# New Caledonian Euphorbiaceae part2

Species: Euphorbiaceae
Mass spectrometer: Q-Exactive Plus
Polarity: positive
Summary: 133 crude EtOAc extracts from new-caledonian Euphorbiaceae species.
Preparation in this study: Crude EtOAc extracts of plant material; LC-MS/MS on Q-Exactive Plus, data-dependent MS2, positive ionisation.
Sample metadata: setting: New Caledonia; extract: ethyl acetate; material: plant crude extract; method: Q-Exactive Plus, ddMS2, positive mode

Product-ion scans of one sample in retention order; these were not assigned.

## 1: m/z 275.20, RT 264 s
55.055 | 29.66; 67.055 | 36.23; 69.070 | 22.92; 79.055 | 34.79; 81.070 | 38.77; 91.055 | 37.89; 93.070 | 38.94; 95.086 | 31.91; 105.070 | 76.12; 107.049 | 33.03; 107.086 | 33.84; 119.086 | 63.48; 131.086 | 25.07; 133.101 | 70.95; 145.101 | 25.63; 147.117 | 67.87; 149.096 | 36.94; 275.200 | 100.00

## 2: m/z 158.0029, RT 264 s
55.935 | 12.57; 74.938 | 7.60; 78.998 | 19.02; 97.008 | 29.88; 102.092 | 4.10; 106.992 | 100.00; 115.964 | 20.29; 117.960 | 9.62; 125.003 | 95.51; 128.951 | 15.99; 133.975 | 3.27; 135.945 | 8.03; 146.961 | 4.59

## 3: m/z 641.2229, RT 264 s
163.039 | 12.81; 165.054 | 27.03; 377.102 | 21.48; 395.112 | 12.90; 407.112 | 19.67; 443.148 | 20.58; 453.123 | 33.69; 455.136 | 13.16; 471.141 | 48.68; 485.160 | 34.20; 489.152 | 14.98; 503.170 | 77.44; 513.153 | 19.82; 531.164 | 51.12; 545.181 | 33.84; 549.174 | 18.75; 563.192 | 100.00; 581.200 | 12.95

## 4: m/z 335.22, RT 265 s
81.070 | 9.70; 95.086 | 6.57; 133.101 | 7.53; 251.123 | 7.29; 264.800 | 6.33; 269.132 | 6.48; 287.146 | 7.55; 335.217 | 100.00

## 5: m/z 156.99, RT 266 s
74.938 | 28.91; 78.998 | 14.97; 92.948 | 9.70; 97.008 | 24.33; 106.992 | 73.00; 110.072 | 3.29; 115.964 | 100.00; 125.003 | 83.01; 126.956 | 4.25; 133.975 | 18.09

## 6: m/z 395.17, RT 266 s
57.071 | 3.34; 98.097 | 100.00; 182.154 | 15.11; 311.117 | 51.56; 312.119 | 3.62; 335.218 | 5.91; 395.175 | 3.88

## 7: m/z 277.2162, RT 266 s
55.055 | 21.97; 67.055 | 46.36; 69.070 | 30.62; 79.055 | 43.02; 81.070 | 54.15; 83.086 | 24.74; 93.070 | 100.00; 95.086 | 52.83; 105.070 | 23.56; 107.086 | 73.88; 109.101 | 23.93; 119.086 | 24.32; 121.101 | 75.93; 135.117 | 68.26; 147.117 | 21.13; 149.132 | 39.92; 235.169 | 23.83; 277.215 | 38.04

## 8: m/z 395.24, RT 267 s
57.071 | 3.15; 98.097 | 100.00; 99.100 | 3.49; 182.154 | 18.23; 195.099 | 14.67; 311.117 | 48.95; 312.120 | 3.99; 335.218 | 4.07

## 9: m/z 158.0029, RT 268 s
55.935 | 13.21; 74.938 | 7.73; 78.997 | 18.74; 90.948 | 3.44; 97.008 | 31.54; 102.092 | 4.17; 106.992 | 96.92; 115.964 | 19.68; 117.960 | 8.07; 125.003 | 100.00; 128.951 | 15.45; 133.975 | 3.23; 135.945 | 7.61; 146.961 | 4.10

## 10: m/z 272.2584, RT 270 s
57.071 | 16.80; 58.066 | 32.32; 71.086 | 10.75; 85.102 | 5.27; 104.071 | 58.94; 239.087 | 2.09; 272.258 | 100.00

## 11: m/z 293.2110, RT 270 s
55.055 | 22.96; 67.055 | 28.74; 69.070 | 23.58; 71.086 | 80.32; 79.055 | 24.79; 81.070 | 34.64; 83.086 | 26.95; 91.055 | 21.07; 93.070 | 38.82; 95.049 | 32.96; 95.086 | 32.96; 99.081 | 36.74; 107.049 | 34.23; 133.101 | 25.20; 151.112 | 100.00; 161.096 | 31.57; 163.112 | 42.09; 177.127 | 48.95

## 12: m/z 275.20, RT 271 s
71.086 | 80.22; 81.070 | 39.89; 91.055 | 41.46; 93.070 | 38.09; 95.086 | 41.09; 99.081 | 48.56; 105.070 | 49.37; 119.086 | 45.97; 133.101 | 72.66; 147.117 | 40.70; 151.112 | 39.33; 159.117 | 87.55; 161.096 | 69.78; 163.112 | 36.47; 175.112 | 32.98; 201.127 | 36.11; 257.190 | 38.33; 275.200 | 100.00

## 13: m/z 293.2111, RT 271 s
67.055 | 45.43; 69.070 | 30.03; 71.086 | 82.86; 79.055 | 30.76; 81.070 | 54.30; 83.086 | 33.67; 91.055 | 30.20; 93.070 | 53.91; 95.050 | 32.01; 95.086 | 61.57; 99.081 | 43.63; 107.086 | 34.13; 121.101 | 32.15; 133.101 | 26.73; 151.112 | 100.00; 161.096 | 35.47; 163.112 | 37.74; 177.127 | 52.98

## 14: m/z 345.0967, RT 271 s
281.044 | 35.38; 282.047 | 2.88; 284.068 | 9.27; 287.055 | 27.78; 311.055 | 4.15; 312.062 | 75.15; 313.067 | 7.47; 315.050 | 27.83; 329.065 | 66.21; 330.073 | 71.00; 331.076 | 4.66; 345.096 | 100.00

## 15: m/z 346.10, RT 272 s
253.049 | 4.89; 281.044 | 44.56; 282.048 | 11.83; 284.068 | 13.99; 285.071 | 3.88; 287.055 | 39.54; 288.058 | 9.97; 300.062 | 3.15; 301.069 | 3.23; 311.055 | 6.95; 312.063 | 98.17; 313.067 | 32.80; 315.050 | 37.92; 316.053 | 11.11; 329.065 | 86.09; 330.072 | 100.00; 331.076 | 24.93; 346.100 | 40.84

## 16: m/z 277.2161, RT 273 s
55.055 | 20.95; 67.055 | 42.38; 69.070 | 29.42; 79.055 | 50.05; 81.070 | 58.74; 83.086 | 23.86; 93.070 | 100.00; 95.086 | 58.59; 105.070 | 21.70; 107.086 | 71.63; 109.101 | 25.88; 119.086 | 22.80; 121.101 | 78.03; 133.101 | 21.12; 135.117 | 76.46; 147.117 | 18.29; 149.132 | 37.38; 277.216 | 34.08

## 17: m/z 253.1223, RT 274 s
207.117 | 7.61; 210.104 | 4.45; 211.111 | 7.42; 220.088 | 5.42; 221.117 | 8.78; 225.127 | 24.73; 235.112 | 25.49; 238.099 | 100.00; 239.102 | 8.48; 253.122 | 65.28

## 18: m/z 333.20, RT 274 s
67.055 | 6.70; 81.070 | 6.49; 95.086 | 8.69; 131.158 | 5.41; 241.111 | 9.62; 259.122 | 6.31; 277.098 | 5.37; 333.204 | 100.00

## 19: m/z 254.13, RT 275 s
207.117 | 7.20; 210.104 | 4.27; 211.111 | 7.86; 220.088 | 5.70; 225.127 | 23.62; 226.131 | 7.45; 235.112 | 24.72; 236.115 | 8.81; 238.099 | 100.00; 239.102 | 29.44

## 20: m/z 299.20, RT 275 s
55.055 | 9.98; 67.055 | 10.21; 95.086 | 47.73; 109.101 | 20.17; 147.080 | 100.00; 159.080 | 13.32; 161.096 | 13.71; 173.096 | 70.95; 185.096 | 23.69; 187.112 | 17.36; 197.096 | 67.14; 199.112 | 39.40; 211.112 | 32.15; 225.127 | 26.95; 239.143 | 13.78; 241.122 | 19.12; 253.158 | 27.10; 281.190 | 18.74

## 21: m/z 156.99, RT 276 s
74.938 | 29.61; 78.998 | 13.28; 92.949 | 10.25; 97.008 | 24.07; 106.992 | 64.60; 115.964 | 100.00; 125.003 | 73.58; 126.956 | 3.15; 133.975 | 17.37

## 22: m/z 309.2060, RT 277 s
57.034 | 13.49; 67.055 | 11.16; 79.055 | 3.17; 81.070 | 7.82; 85.065 | 22.84; 93.070 | 8.10; 95.050 | 21.18; 95.086 | 10.21; 107.086 | 9.13; 109.065 | 12.88; 113.060 | 100.00; 119.085 | 6.68; 123.080 | 3.50; 135.081 | 13.55; 273.185 | 3.55; 291.195 | 7.29; 309.206 | 3.83

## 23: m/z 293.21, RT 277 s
55.055 | 33.23; 67.055 | 51.90; 79.055 | 36.79; 81.070 | 100.00; 93.070 | 40.09; 95.049 | 61.57; 95.086 | 71.97; 105.070 | 58.35; 107.086 | 65.33; 109.065 | 55.03; 119.086 | 36.79; 121.101 | 40.92; 133.101 | 40.65; 147.117 | 37.04; 149.096 | 43.87; 151.112 | 51.37; 275.199 | 37.23; 293.210 | 47.85

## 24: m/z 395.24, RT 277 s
98.097 | 100.00; 182.154 | 13.39; 311.117 | 50.59; 312.119 | 3.60; 335.217 | 3.81; 395.244 | 6.41

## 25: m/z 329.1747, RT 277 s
95.086 | 31.98; 119.086 | 23.56; 133.101 | 29.79; 163.075 | 30.86; 171.080 | 24.35; 173.096 | 67.72; 177.091 | 41.48; 185.096 | 15.20; 189.091 | 51.42; 197.096 | 31.52; 211.112 | 42.65; 213.091 | 19.29; 229.123 | 20.26; 255.174 | 21.83; 265.158 | 58.30; 267.174 | 32.81; 283.169 | 100.00; 329.173 | 16.74

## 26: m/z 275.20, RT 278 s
55.055 | 31.32; 67.055 | 23.38; 69.070 | 22.31; 81.070 | 42.87; 91.054 | 50.54; 93.070 | 35.28; 95.086 | 42.82; 105.070 | 85.30; 107.086 | 27.44; 119.086 | 85.69; 121.101 | 25.37; 131.086 | 33.81; 133.101 | 97.80; 145.101 | 34.96; 147.117 | 88.13; 159.117 | 32.86; 161.133 | 26.39; 275.200 | 100.00

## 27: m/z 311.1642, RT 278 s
55.055 | 3.84; 81.070 | 5.48; 95.086 | 5.19; 98.097 | 10.62; 195.080 | 6.48; 197.096 | 100.00; 198.099 | 5.83; 199.112 | 3.54; 209.096 | 6.57; 209.117 | 7.05; 211.112 | 44.02; 223.111 | 4.57; 241.086 | 30.15; 265.158 | 56.49; 266.163 | 4.47; 267.174 | 11.71; 311.163 | 14.48

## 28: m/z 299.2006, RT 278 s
95.086 | 59.03; 109.101 | 18.65; 121.101 | 13.29; 147.080 | 100.00; 157.101 | 11.19; 159.081 | 18.77; 161.096 | 14.32; 173.096 | 67.24; 185.096 | 21.25; 187.111 | 16.15; 197.096 | 49.00; 199.112 | 43.87; 211.112 | 30.25; 212.119 | 12.13; 225.127 | 19.48; 253.158 | 18.98; 253.195 | 25.98; 281.190 | 21.04

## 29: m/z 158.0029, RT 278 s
55.935 | 11.29; 74.938 | 8.98; 76.934 | 3.39; 78.998 | 19.54; 97.008 | 30.42; 102.092 | 4.19; 106.992 | 98.58; 115.964 | 22.78; 117.960 | 10.28; 125.003 | 100.00; 128.951 | 14.33; 133.975 | 3.22; 135.945 | 6.77; 146.961 | 3.52

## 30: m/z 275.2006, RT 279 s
55.055 | 38.50; 67.055 | 47.51; 69.070 | 42.55; 79.055 | 38.50; 81.070 | 66.65; 83.086 | 48.56; 91.055 | 62.94; 93.070 | 60.64; 95.086 | 47.75; 105.070 | 99.12; 107.086 | 51.61; 119.086 | 86.96; 121.101 | 34.20; 133.101 | 100.00; 145.101 | 28.52; 147.117 | 74.66; 159.117 | 27.34; 275.200 | 64.11

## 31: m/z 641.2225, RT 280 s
395.076 | 7.43; 411.107 | 18.60; 455.136 | 10.88; 485.157 | 8.28; 487.137 | 8.33; 503.170 | 28.54; 505.142 | 13.87; 513.153 | 8.14; 521.181 | 29.49; 531.166 | 25.32; 533.179 | 10.99; 545.177 | 8.85; 547.157 | 16.22; 549.175 | 24.12; 563.191 | 73.39; 564.191 | 8.94; 581.201 | 100.00; 582.205 | 14.82

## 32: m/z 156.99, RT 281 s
72.938 | 3.11; 74.938 | 31.47; 78.998 | 10.06; 92.949 | 10.74; 97.008 | 20.18; 106.992 | 55.57; 115.964 | 100.00; 125.003 | 63.13; 133.975 | 17.59

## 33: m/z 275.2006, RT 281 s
55.055 | 24.84; 67.055 | 22.33; 79.055 | 21.15; 81.070 | 36.11; 83.086 | 19.49; 91.055 | 45.63; 93.070 | 29.81; 95.086 | 26.83; 105.070 | 79.44; 107.086 | 27.64; 119.086 | 73.24; 121.101 | 22.71; 131.085 | 25.68; 133.101 | 100.00; 145.101 | 31.01; 147.117 | 74.85; 159.117 | 22.56; 275.200 | 79.98

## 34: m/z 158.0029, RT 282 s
55.935 | 10.67; 74.938 | 8.04; 76.933 | 3.78; 78.998 | 17.96; 97.008 | 32.15; 102.092 | 3.87; 106.992 | 97.61; 115.964 | 22.36; 117.960 | 10.39; 125.003 | 100.00; 128.951 | 12.96; 133.975 | 4.10; 135.945 | 6.49; 146.961 | 3.35

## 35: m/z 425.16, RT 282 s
201.052 | 12.16; 216.076 | 100.00; 217.079 | 5.86

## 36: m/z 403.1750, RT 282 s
105.070 | 16.56; 118.041 | 14.38; 121.065 | 5.88; 124.052 | 10.28; 133.065 | 32.20; 135.080 | 5.84; 150.067 | 10.06; 151.075 | 5.27; 154.062 | 5.45; 161.060 | 10.53; 165.091 | 30.91; 177.054 | 5.89; 181.050 | 8.57; 181.086 | 30.22; 193.086 | 100.00; 194.090 | 9.00; 209.081 | 9.59; 210.088 | 18.92

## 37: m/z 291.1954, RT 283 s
55.055 | 36.60; 67.055 | 37.52; 79.055 | 64.21; 81.070 | 100.00; 83.086 | 33.67; 91.055 | 31.91; 93.070 | 56.25; 95.050 | 34.35; 95.086 | 47.29; 97.101 | 36.77; 105.070 | 39.62; 107.086 | 39.50; 117.070 | 38.99; 119.086 | 73.39; 121.065 | 42.29; 145.101 | 48.17; 147.081 | 48.36; 291.194 | 80.86

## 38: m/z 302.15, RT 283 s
59.050 | 35.62; 147.081 | 19.58; 197.096 | 100.00; 198.100 | 36.43; 213.127 | 28.47; 215.106 | 17.91; 222.103 | 25.27; 225.091 | 58.15; 226.095 | 20.36; 237.127 | 81.69; 238.131 | 29.96; 241.122 | 77.69; 242.126 | 31.03; 243.101 | 79.98; 244.106 | 25.68; 265.122 | 44.12; 266.125 | 18.36; 283.133 | 39.14

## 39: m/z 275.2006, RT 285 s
55.055 | 20.90; 67.055 | 28.20; 69.070 | 21.35; 79.055 | 22.84; 81.070 | 42.09; 91.055 | 44.56; 93.070 | 35.82; 95.086 | 40.23; 105.070 | 80.13; 107.086 | 30.00; 119.086 | 75.83; 121.101 | 23.39; 131.085 | 26.17; 133.101 | 100.00; 145.101 | 29.05; 147.117 | 62.84; 159.117 | 27.22; 275.200 | 69.34

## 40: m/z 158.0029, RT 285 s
55.935 | 10.67; 74.938 | 10.69; 76.933 | 3.74; 78.998 | 18.25; 92.948 | 3.22; 97.008 | 30.93; 102.092 | 3.70; 106.992 | 97.56; 115.964 | 26.51; 117.960 | 11.53; 125.003 | 100.00; 128.951 | 13.05; 133.975 | 4.39; 135.945 | 6.18; 146.961 | 3.28

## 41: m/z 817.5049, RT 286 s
321.178 | 17.02; 420.247 | 100.00; 421.250 | 10.25

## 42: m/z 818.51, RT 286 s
321.178 | 21.57; 322.181 | 4.31; 420.247 | 100.00; 421.250 | 36.62

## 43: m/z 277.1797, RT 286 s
67.055 | 8.44; 79.055 | 7.50; 81.070 | 7.34; 93.070 | 8.45; 95.086 | 14.94; 97.065 | 100.00; 107.086 | 11.90; 109.101 | 22.52; 113.060 | 6.46; 123.081 | 10.76; 125.060 | 64.31; 125.096 | 11.00; 135.117 | 6.56; 137.096 | 7.39; 151.112 | 42.43; 153.127 | 14.17; 164.120 | 21.23; 165.127 | 13.81

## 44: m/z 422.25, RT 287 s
64.070 | 7.33; 112.037 | 27.08; 113.040 | 5.50; 233.134 | 3.37; 235.106 | 3.90; 236.109 | 3.47; 250.141 | 4.75; 251.144 | 10.00; 276.175 | 5.44; 321.178 | 37.51; 322.181 | 100.00; 323.184 | 21.55; 334.172 | 3.05; 335.177 | 10.13; 393.254 | 5.25; 422.252 | 45.03

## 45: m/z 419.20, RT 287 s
112.037 | 19.76; 232.131 | 3.53; 235.105 | 5.04; 250.141 | 11.18; 275.173 | 4.36; 321.178 | 100.00; 334.173 | 8.84; 392.252 | 4.07

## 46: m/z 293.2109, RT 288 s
55.055 | 8.35; 67.055 | 10.51; 69.071 | 7.85; 81.070 | 12.88; 93.070 | 9.03; 95.049 | 7.50; 95.086 | 14.99; 97.101 | 6.18; 105.070 | 6.38; 107.086 | 9.81; 109.101 | 100.00; 119.086 | 9.23; 121.101 | 8.17; 133.101 | 11.78; 137.096 | 7.77; 147.116 | 7.39; 151.111 | 9.10; 159.116 | 6.21

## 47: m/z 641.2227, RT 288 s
64.015 | 16.49; 165.054 | 14.83; 393.095 | 9.37; 407.112 | 32.20; 443.152 | 7.35; 453.127 | 13.96; 457.166 | 7.40; 471.143 | 22.95; 485.159 | 43.63; 486.161 | 6.73; 489.154 | 6.69; 503.170 | 75.68; 504.172 | 8.38; 513.154 | 15.73; 531.165 | 22.83; 545.180 | 39.70; 563.191 | 100.00; 564.196 | 12.71

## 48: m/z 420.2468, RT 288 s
64.007 | 6.88; 64.011 | 9.03; 112.037 | 17.58; 250.142 | 8.53; 321.178 | 74.61; 322.181 | 8.21; 334.173 | 5.96; 420.246 | 100.00

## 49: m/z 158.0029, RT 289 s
55.935 | 9.87; 74.938 | 8.60; 76.933 | 3.63; 78.997 | 18.19; 97.008 | 30.69; 102.092 | 3.92; 106.992 | 93.07; 115.964 | 24.33; 117.960 | 9.99; 125.003 | 100.00; 128.951 | 12.92; 133.975 | 3.84; 135.945 | 6.03; 146.961 | 3.02

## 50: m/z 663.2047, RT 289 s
125.853 | 1.95; 171.016 | 1.79; 173.139 | 1.97; 175.951 | 1.85; 190.896 | 2.31; 493.110 | 14.62; 583.848 | 2.06; 590.295 | 2.38; 631.175 | 2.00; 663.205 | 100.00

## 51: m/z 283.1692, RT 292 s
63.970 | 10.11; 69.071 | 11.23; 83.050 | 31.08; 147.081 | 8.47; 173.096 | 59.86; 185.096 | 50.10; 197.096 | 60.79; 199.112 | 88.13; 200.115 | 7.26; 213.127 | 10.72; 223.111 | 14.71; 227.107 | 20.98; 239.142 | 8.33; 241.122 | 100.00; 241.157 | 7.23; 242.125 | 7.75; 265.159 | 12.45; 283.169 | 31.01

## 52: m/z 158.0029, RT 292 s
55.935 | 9.28; 74.938 | 11.08; 76.933 | 3.90; 78.997 | 20.28; 97.008 | 31.71; 102.092 | 4.09; 106.992 | 100.00; 115.964 | 29.74; 117.960 | 14.00; 125.003 | 99.61; 128.951 | 11.68; 133.975 | 4.50; 135.945 | 5.69

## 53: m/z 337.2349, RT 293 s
55.055 | 7.54; 67.055 | 6.76; 81.070 | 11.83; 83.086 | 6.95; 93.070 | 8.84; 95.086 | 21.47; 107.086 | 8.25; 109.102 | 6.56; 150.017 | 5.58; 337.235 | 100.00

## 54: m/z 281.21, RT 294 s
55.055 | 28.96; 67.055 | 57.18; 71.086 | 100.00; 79.055 | 21.81; 81.070 | 47.09; 93.070 | 36.62; 95.049 | 28.08; 95.086 | 48.39; 97.102 | 22.75; 99.081 | 65.43; 107.086 | 25.44; 109.101 | 42.16; 119.086 | 21.28; 137.096 | 50.10; 151.112 | 80.03; 211.112 | 24.91; 263.200 | 41.48; 281.211 | 26.27

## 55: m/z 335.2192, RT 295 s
55.055 | 7.20; 81.070 | 11.68; 102.075 | 5.19; 105.070 | 8.02; 107.086 | 8.28; 133.102 | 7.40; 195.099 | 7.82; 285.282 | 5.44; 303.164 | 5.91; 335.219 | 100.00

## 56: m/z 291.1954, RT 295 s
57.071 | 34.35; 63.970 | 47.34; 67.055 | 36.47; 71.086 | 100.00; 79.055 | 32.03; 81.070 | 50.44; 93.070 | 37.08; 95.086 | 44.58; 99.081 | 76.71; 107.049 | 29.86; 107.086 | 33.23; 119.086 | 36.43; 131.086 | 37.18; 133.101 | 33.28; 145.101 | 37.96; 193.122 | 37.45; 245.190 | 36.52; 273.185 | 30.64

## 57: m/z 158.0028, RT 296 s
55.935 | 9.25; 74.938 | 10.77; 76.933 | 4.46; 78.997 | 17.70; 92.948 | 3.66; 97.008 | 32.28; 102.092 | 3.91; 106.992 | 88.62; 115.964 | 27.93; 117.960 | 13.37; 125.003 | 100.00; 128.951 | 10.62; 133.975 | 5.43; 135.945 | 4.63

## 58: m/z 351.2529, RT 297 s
67.055 | 36.23; 79.055 | 34.99; 81.070 | 46.39; 93.070 | 64.01; 95.086 | 41.92; 105.070 | 45.83; 107.086 | 47.36; 119.086 | 62.94; 121.101 | 49.83; 133.101 | 72.95; 135.117 | 56.25; 145.101 | 31.93; 147.117 | 80.66; 149.132 | 39.11; 159.117 | 29.86; 161.132 | 61.67; 185.132 | 26.05; 259.205 | 100.00

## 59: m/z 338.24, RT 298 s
67.055 | 15.01; 69.071 | 17.53; 81.071 | 14.83; 95.086 | 15.65; 96.853 | 8.56; 107.086 | 9.24; 197.097 | 8.23; 243.108 | 17.29; 319.213 | 10.12; 320.219 | 10.11; 338.239 | 100.00

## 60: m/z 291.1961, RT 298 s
57.071 | 64.99; 67.055 | 55.66; 71.086 | 60.35; 79.055 | 64.45; 81.070 | 69.73; 85.065 | 52.73; 93.070 | 72.80; 105.070 | 58.84; 107.086 | 61.04; 109.065 | 82.18; 119.086 | 72.71; 131.085 | 54.54; 135.080 | 94.58; 145.101 | 64.79; 147.080 | 69.53; 161.096 | 100.00; 245.189 | 59.42; 273.185 | 76.95
